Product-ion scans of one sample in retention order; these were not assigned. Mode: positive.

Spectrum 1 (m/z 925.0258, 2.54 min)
strong (>30%): 922.0130
medium (5-30%): 923.0200 784.7292 775.8780 678.5822
weak (<5%): 925.0208 922.8455 922.2900 920.7573 789.9054 787.9958 784.5566 766.7632 757.7296 744.5995 726.8925 712.1704 666.5294 642.8182 581.5681 545.8771 396.2898

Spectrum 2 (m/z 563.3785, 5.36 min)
strong (>30%): 563.3788
medium (5-30%): 537.3094 475.0478 445.3040 415.0174 415.0015 373.1993 335.1607 309.9845 272.9436 267.0966 254.9955 197.1342 196.0723 195.1020 174.0375 173.0189 164.9161 158.1055 145.1019 139.1116 98.0615

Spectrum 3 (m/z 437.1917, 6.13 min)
strong (>30%): 437.1896
medium (5-30%): 416.3268 367.1775 348.1785 348.0450 338.3123 331.3648 329.0421 303.1107 285.1025 281.2090 268.8603 250.9296 247.1995 241.8560 230.9756 227.0858 198.8600 188.9756 100.0756 99.0779 49.0109

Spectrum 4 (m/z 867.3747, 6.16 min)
strong (>30%): 453.1660
medium (5-30%): 756.9365 742.4153 725.9819 654.7881 621.0516 597.0486 594.3364 562.2067 497.1355 456.1925 455.1701 454.1714 453.5428 448.9400 438.1894 437.1929 417.2320 357.2017 295.1552 252.0236 154.0822

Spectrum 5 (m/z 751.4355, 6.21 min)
strong (>30%): 437.1923
medium (5-30%): 712.1861 654.9302 523.4474 500.3449 461.1649 439.1954 438.1924 437.2528 436.4760 435.8330 407.2380 395.1903 393.2484 380.9950 365.1234 336.1305 302.0699 263.1671 214.1140 186.0033 116.0744

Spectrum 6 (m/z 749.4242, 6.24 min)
strong (>30%): 437.1929
medium (5-30%): 715.2662 632.0276 540.0082 503.5604 477.1079 439.2012 438.1989 408.2421 407.2361 393.2523 388.2148 367.0251 357.2141 350.8506 324.6827 321.0394 283.1691 222.8906 184.0672 136.0779 125.0926

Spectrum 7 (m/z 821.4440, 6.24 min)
strong (>30%): 438.1909 437.1914 407.2431
medium (5-30%): 761.9155 693.0539 670.9757 648.1613 488.9605 466.9543 453.1593 440.6848 439.1965 436.8623 409.2463 409.1463 408.2509 407.2900 358.1075 294.2098 254.1074 178.9148 142.9381

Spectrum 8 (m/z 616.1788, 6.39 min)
strong (>30%): 616.1773 557.1656
medium (5-30%): 606.2653 569.0345 558.1745 555.1786 520.7234 519.2639 513.2792 507.4322 431.1774 411.1886 409.2118 369.2000 321.2042 315.9637 315.1620 296.1437 255.0977 248.9127 184.0731 113.0577

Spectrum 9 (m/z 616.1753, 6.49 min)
strong (>30%): 616.1770 557.1659
medium (5-30%): 614.2733 614.1804 612.6436 573.1901 570.8034 559.1808 558.1677 557.2573 556.1467 555.9506 555.1675 544.1601 470.1776 437.0744 414.1598 402.1243 313.9203 184.0646 140.9984 123.9436

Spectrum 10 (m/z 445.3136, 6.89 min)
strong (>30%): 445.3116
medium (5-30%): 423.2015 423.1525 419.1759 400.8933 399.2234 385.2282 383.1554 367.1812 355.1269 342.9939 340.3153 337.2217 337.2016 323.2480 315.1824 306.1430 277.1039 247.0901 217.0238 173.0214 145.9700

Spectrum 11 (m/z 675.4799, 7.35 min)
strong (>30%): 350.2399 349.2327
medium (5-30%): 635.0838 470.3059 445.2612 381.2660 351.2343 349.1845 348.2559 326.9679 315.2030 295.1956 247.2022 207.1237 189.9850 184.0731 177.0528 163.1540 156.9525 127.0386 97.1010 86.0997

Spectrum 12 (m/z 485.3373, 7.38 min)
strong (>30%): 349.2438 343.3087 341.3005 221.1193 175.1289 98.9868
medium (5-30%): 458.0111 443.1502 414.1595 389.2063 383.1436 365.1347 342.3059 315.0976 273.1668 246.0506 239.8692 233.1680 156.9478 155.0014 143.0855 135.1150

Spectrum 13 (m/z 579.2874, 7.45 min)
strong (>30%): 301.1389
medium (5-30%): 563.3199 498.1913 452.9506 440.9608 439.3302 435.2440 380.1578 368.9551 351.2458 302.1848 302.1452 301.3762 223.0927 215.9594 186.1066 184.0726 183.1328 164.9265 156.0403 149.0193 126.1376

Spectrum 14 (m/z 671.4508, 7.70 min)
strong (>30%): 347.2186
medium (5-30%): 349.2198 348.2227 210.1362
weak (<5%): 654.3002 609.3176 510.2385 446.6982 433.8640 421.1843 383.3543 350.2982 349.1552 332.1002 330.9130 322.9160 306.2721 286.2385 242.2862 216.7811 129.0703 64.0540

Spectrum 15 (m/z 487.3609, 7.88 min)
strong (>30%): 487.3636
medium (5-30%): 477.9768 427.2016 422.0941 402.8699 397.2439 395.1034 372.1499 367.1089 357.0287 337.1689 317.0663 243.0787 242.2888 214.9088 190.1690 183.0358 177.0822 166.9878 164.9314 154.9544 91.0478

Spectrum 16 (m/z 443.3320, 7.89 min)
strong (>30%): 443.3326
medium (5-30%): 426.3809 402.0325 385.2244 369.3175 342.1918 333.1875 326.1351 315.1824 292.0793 275.2110 273.1768 271.2287 251.1280 237.9765 227.8233 223.0984 210.9754 191.1022 184.0727 179.0558 170.0457

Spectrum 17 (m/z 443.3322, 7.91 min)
strong (>30%): 443.3321
medium (5-30%): 402.1994 384.7793 349.1135 342.3128 339.1681 313.3073 297.9687 266.7877 258.0420 233.0768 219.1372 194.0841 184.0670 164.9286 151.1474 144.0572 133.0639 130.8330 109.0977
weak (<5%): 389.3982 385.1771

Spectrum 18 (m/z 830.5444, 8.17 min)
strong (>30%): 184.0727
medium (5-30%): 828.5612 826.5277 814.5330 741.3959 714.5636 590.7835 578.9286 571.3534 537.3915 530.2588 517.0762 487.3656 478.3325 390.0887 320.2203 303.1102 184.0265 107.9669 96.9209 86.0979 82.0499

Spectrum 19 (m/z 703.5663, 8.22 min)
strong (>30%): 184.0710
medium (5-30%): 701.4605 700.4447 620.3980 537.3973 423.0056 395.3068 359.0187 341.3174 332.2268 315.0838 313.2622 305.1042 257.2512 243.1440 185.0779 184.1015 180.1402 164.9545 155.8839 136.0340 123.0357

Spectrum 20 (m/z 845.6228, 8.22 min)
strong (>30%): 184.0728
medium (5-30%): 843.5355 814.5490 711.5660 550.7696 539.4407 538.4011 537.3930 474.2815 332.2305 331.2209 320.1677 287.2449 228.1236 221.0811 164.9162 161.0032 139.0437 137.0212 133.0825 125.0015 104.1128

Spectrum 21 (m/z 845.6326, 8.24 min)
strong (>30%): 537.3973 331.2257 184.0724
medium (5-30%): 825.5735 722.9540 550.2849 540.3853 539.3938 538.3945 489.2690 483.3773 461.1826 393.2844 343.0975 341.2993 332.2271 332.0713 318.2075 301.2382 299.0513 185.0765 158.0907

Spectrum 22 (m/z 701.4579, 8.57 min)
strong (>30%): 701.4577 184.0725
medium (5-30%): 699.4582 699.4156 683.5672 661.0080 580.0585 577.3567 555.3925 540.3962 536.8070 368.3095 334.2005 333.9134 256.8653 247.1056 193.1189 163.1466 142.9333 125.0081 121.1007 94.0771

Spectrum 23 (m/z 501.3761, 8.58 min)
strong (>30%): 501.3770
medium (5-30%): 458.9860 421.1593 418.7965 391.8030 384.2262 374.3196 371.1649 357.7427 333.2346 323.9560 310.1524 277.2528 270.1265 246.0537 206.0526 192.1092 173.0737 140.0674 111.1274
weak (<5%): 496.8737 235.1697

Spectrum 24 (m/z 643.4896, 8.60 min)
strong (>30%): 334.2418 333.2387
medium (5-30%): 640.4916 625.3984 578.0544 489.3871 357.0399 314.2725 293.2048 287.1570 279.2257 275.1978 268.8081 267.1875 252.1686 247.0463 243.8448 239.0817 177.1094 137.1002 115.9695 91.0535

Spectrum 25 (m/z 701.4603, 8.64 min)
strong (>30%): 701.4610 184.0738
medium (5-30%): 699.4279 698.9651 641.3724 561.3367 389.2354 349.2294 345.2392 344.2176 343.2176 337.2350 335.2224 333.2006 317.2223 293.2358 255.2815 180.8988 146.0927 108.0870 98.9889
weak (<5%): 399.2834

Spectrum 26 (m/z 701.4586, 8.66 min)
strong (>30%): 701.4557 184.0723
medium (5-30%): 699.4306 642.3789 641.3728 559.4000 517.3881 392.2536 389.2962 363.2907 349.2584 202.1757 184.0428 116.9648
weak (<5%): 697.4193 557.3004 389.2302 349.2287 174.0399 158.0403 104.1085 87.0950

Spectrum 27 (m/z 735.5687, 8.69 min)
strong (>30%): 379.2770 184.0753
medium (5-30%): 681.2807 635.3838 553.2336 434.7572 389.2093 380.2802 379.3169 378.3485 377.2512 365.1718 364.8300 333.2265 325.1548 318.1033 267.1219 241.1325 216.1544 185.0822 139.0385 124.9967

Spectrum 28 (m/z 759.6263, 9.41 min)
strong (>30%): 184.0725
medium (5-30%): 756.5422 740.5142 640.4211 623.4910 612.3727 423.3446 393.2759 387.0446 351.2602 286.8405 228.1264 186.0792 185.0798 184.1052 128.1548 125.0014 107.0560 105.0763 101.0664 91.0136 58.9143

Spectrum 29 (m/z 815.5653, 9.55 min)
strong (>30%): 184.0723
medium (5-30%): 815.5698 813.6057 797.5485 717.4785 544.3358 537.3593 505.3432 496.3622 451.3220 419.3005 393.2754 349.2100 333.3176 289.1813 233.1668 208.0087 200.1204 186.0735 185.0778 98.9808 86.0960

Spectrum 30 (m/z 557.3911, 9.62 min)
strong (>30%): 554.4316 554.3256 543.4279 463.3192 419.3870 354.8163 342.7612 339.2859 289.1854 289.1381 261.1107 235.0784 231.0060 226.0477 225.1162 220.8595 177.1221 157.1398 117.0941 94.0753 90.0661 82.9456

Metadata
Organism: Mus musculus
Acquired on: maXis
Method: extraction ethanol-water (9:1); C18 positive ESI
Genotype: specific pathogen free
Sex: female
Health: healthy
Extract: ethanol-water (9:1)
Dataset: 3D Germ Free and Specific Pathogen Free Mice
